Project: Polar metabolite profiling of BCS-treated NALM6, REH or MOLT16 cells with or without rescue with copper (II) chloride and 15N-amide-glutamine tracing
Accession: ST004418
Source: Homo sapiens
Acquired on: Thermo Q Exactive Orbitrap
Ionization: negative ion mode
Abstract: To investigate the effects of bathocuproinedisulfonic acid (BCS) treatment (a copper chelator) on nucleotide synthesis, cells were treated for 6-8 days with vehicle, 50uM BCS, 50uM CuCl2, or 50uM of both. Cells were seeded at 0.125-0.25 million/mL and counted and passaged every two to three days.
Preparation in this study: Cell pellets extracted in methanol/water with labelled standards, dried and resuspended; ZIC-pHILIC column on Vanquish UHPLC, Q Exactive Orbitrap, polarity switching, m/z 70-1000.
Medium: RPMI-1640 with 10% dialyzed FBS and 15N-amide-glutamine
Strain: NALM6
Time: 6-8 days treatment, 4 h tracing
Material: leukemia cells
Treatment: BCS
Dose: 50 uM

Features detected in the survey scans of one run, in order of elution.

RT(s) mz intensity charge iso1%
522 196.987 4.3e5 - -
522 506.982 3.3e5 - -
522 398.058 3.2e5 - -
522 395.083 3.0e5 - -
522 94.925 2.7e5 - -
522 379.069 2.3e5 - -
522 422.005 2.0e5 - -
522 304.068 1.9e5 - -
522 381.032 1.5e5 - -
522 439.074 1.4e5 - -
522 386.073 1.3e5 - -
522 403.032 1.2e5 - -
523 118.053 1.2e6 - -
523 231.052 8.3e5 1 16
523 134.047 6.7e5 - -
523 210.984 4.8e5 - -
523 92.928 3.8e5 - -
523 515.090 3.1e5 - -
523 244.023 3.0e5 - -
523 237.062 3.0e5 - -
523 281.028 2.4e5 - -
523 283.988 1.5e5 - -
523 393.068 1.5e5 - -
523 350.075 1.2e5 - -
523 500.127 1.2e5 - -
523 291.019 1.1e5 - -
524 401.066 2.4e5 1 14
524 145.064 1.4e6 - -
524 371.047 6.5e5 1 10
524 423.090 5.3e5 - -
524 123.063 4.8e5 - -
524 112.990 4.1e5 - -
524 174.014 3.1e5 - -
524 393.080 3.0e5 1 39
524 447.139 2.3e5 - -
524 364.119 1.7e5 - -
524 282.055 1.6e5 - -
524 487.096 1.5e5 - -
524 311.053 1.3e5 - -
524 343.052 1.1e5 - -
526 292.073 1.8e6 1 12
526 141.032 9.9e5 - -
526 179.021 6.8e5 - -
526 307.031 5.7e5 - -
526 139.053 2.6e5 - -
526 122.026 1.8e5 - -
526 158.995 1.5e5 - -
526 279.036 1.5e5 - -
526 262.065 1.4e5 - -
526 379.089 1.4e5 - -
526 226.019 1.4e5 - -
526 418.112 1.3e5 - -
526 153.020 1.2e5 - -
527 395.064 1.3e5 - -
527 364.058 1.9e6 - -
527 139.986 1.2e6 - -
527 375.086 7.3e5 1 23
527 234.063 6.9e5 1 11
527 130.064 6.1e5 - -
527 325.042 4.1e5 - -
527 448.123 3.2e5 1 25
527 318.052 2.7e5 - -
527 165.030 1.9e5 - -
527 374.089 1.6e5 - -
527 484.020 1.4e5 - -
527 123.022 1.2e5 - -
527 248.078 1.2e5 - -
529 319.048 9.6e5 - -
529 336.063 8.6e5 - -
529 305.052 7.8e5 - -
529 402.117 6.3e5 1 19
529 229.987 1.3e5 - -
529 323.062 1.2e6 - -
529 439.149 8.8e5 1 24
529 308.068 8.2e5 - -
529 211.002 8.1e5 - -
529 155.036 4.5e5 - -
529 312.066 4.0e5 - -
529 220.047 3.3e5 - -
529 391.089 3.1e5 1 10
529 219.071 1.9e5 - -
529 397.079 1.9e5 - -
529 259.978 1.5e5 - -
529 523.099 1.5e5 - -
529 293.069 1.4e5 - -
529 405.096 1.4e5 - -
529 578.949 1.4e5 - -
529 153.032 1.4e5 - -
529 141.982 1.3e5 - -
529 406.100 1.3e5 - -
529 280.973 1.2e5 - -
530 369.085 4.2e5 1 10
530 195.052 1.8e6 1 8
530 353.054 1.4e6 - -
530 256.096 1.3e6 1 9
530 422.144 1.0e6 1 14
530 197.023 1.0e6 - -
530 125.026 5.9e5 - -
530 269.015 4.0e5 - -
530 155.001 2.5e5 - -
530 233.031 2.0e5 - -
530 224.997 2.0e5 - -
530 115.078 1.9e5 - -
530 317.050 1.9e5 - -
530 81.046 1.8e5 - -
530 397.110 1.4e5 - -
530 246.063 1.2e5 - -
530 494.097 1.1e5 - -
530 320.101 1.1e5 - -
532 664.119 1.0e6 1 28
532 353.071 7.1e5 1 16
532 154.016 5.3e5 - -
532 143.037 4.2e5 - -
532 333.045 3.5e5 - -
532 223.000 3.4e5 - -
532 167.006 2.5e5 - -
532 294.083 2.3e5 - -
532 273.073 2.1e5 - -
532 368.089 1.7e5 - -
532 373.045 1.7e5 - -
532 186.042 1.6e5 - -
532 129.094 1.6e5 - -
532 223.047 1.5e5 - -
532 213.079 1.4e5 - -
532 562.954 1.1e5 - -
532 172.959 1.1e5 - -
533 331.089 3.6e5 - -
533 331.556 2.2e5 - -
533 75.009 9.5e5 - -
533 357.068 7.3e5 1 17
533 112.990 5.5e5 - -
533 187.023 4.8e5 - -
533 215.057 4.7e5 - -
533 143.109 3.0e5 - -
533 98.025 2.4e5 - -
533 226.050 2.1e5 - -
533 451.091 1.6e5 - -
533 109.042 1.6e5 - -
533 355.035 1.4e5 - -
533 135.058 1.4e5 - -
533 353.037 1.4e5 - -
533 156.032 1.2e5 - -
533 327.057 1.2e5 - -
534 262.057 6.4e5 - -
535 291.073 1.5e6 - -
535 165.035 1.0e6 - -
535 145.010 9.3e5 - -
535 165.097 5.9e5 - -
535 145.062 5.4e5 - -
535 284.042 4.4e5 1 6
535 141.021 3.1e5 - -
535 110.026 3.0e5 - -
535 185.988 1.9e5 - -
535 129.032 1.8e5 - -
535 466.134 1.4e5 - -
535 256.237 1.4e5 - -
535 78.959 1.4e5 - -
535 435.094 1.3e5 - -
535 313.068 1.2e5 - -
535 469.101 1.1e5 1 21
536 88.004 6.2e5 - -
536 380.064 3.8e5 - -
536 280.029 3.2e5 - -
536 191.038 3.0e5 - -
536 345.068 2.6e5 - -
536 276.073 2.3e5 - -
536 137.026 2.3e5 - -
536 354.057 1.9e5 - -
536 165.055 1.6e5 - -
536 229.997 1.6e5 - -
536 295.067 1.6e5 - -
536 325.059 1.2e5 - -
537 439.091 1.2e6 1 15
537 383.064 1.1e6 1 14
538 371.020 1.8e6 1 16
538 377.054 4.4e5 - -
538 144.969 4.3e5 - -
538 287.041 4.2e5 - -
538 124.000 3.9e5 - -
538 382.080 3.6e5 1 26
538 193.036 3.2e5 - -
538 138.987 2.8e5 - -
538 159.031 2.8e5 - -
538 378.068 2.7e5 - -
538 364.070 2.5e5 1 23
538 137.037 2.0e5 - -
538 381.085 2.0e5 - -
538 92.048 2.0e5 - -
538 252.034 2.0e5 - -
538 465.106 1.5e5 - -
538 222.992 1.4e5 - -
538 457.084 1.3e5 - -
538 168.055 1.2e5 - -
539 438.094 3.0e5 - -
539 334.078 1.6e6 1 17
539 80.965 5.2e5 - -
539 157.125 4.1e5 - -
539 321.081 3.5e5 - -
539 419.065 3.2e5 - -
539 402.014 2.0e5 - -
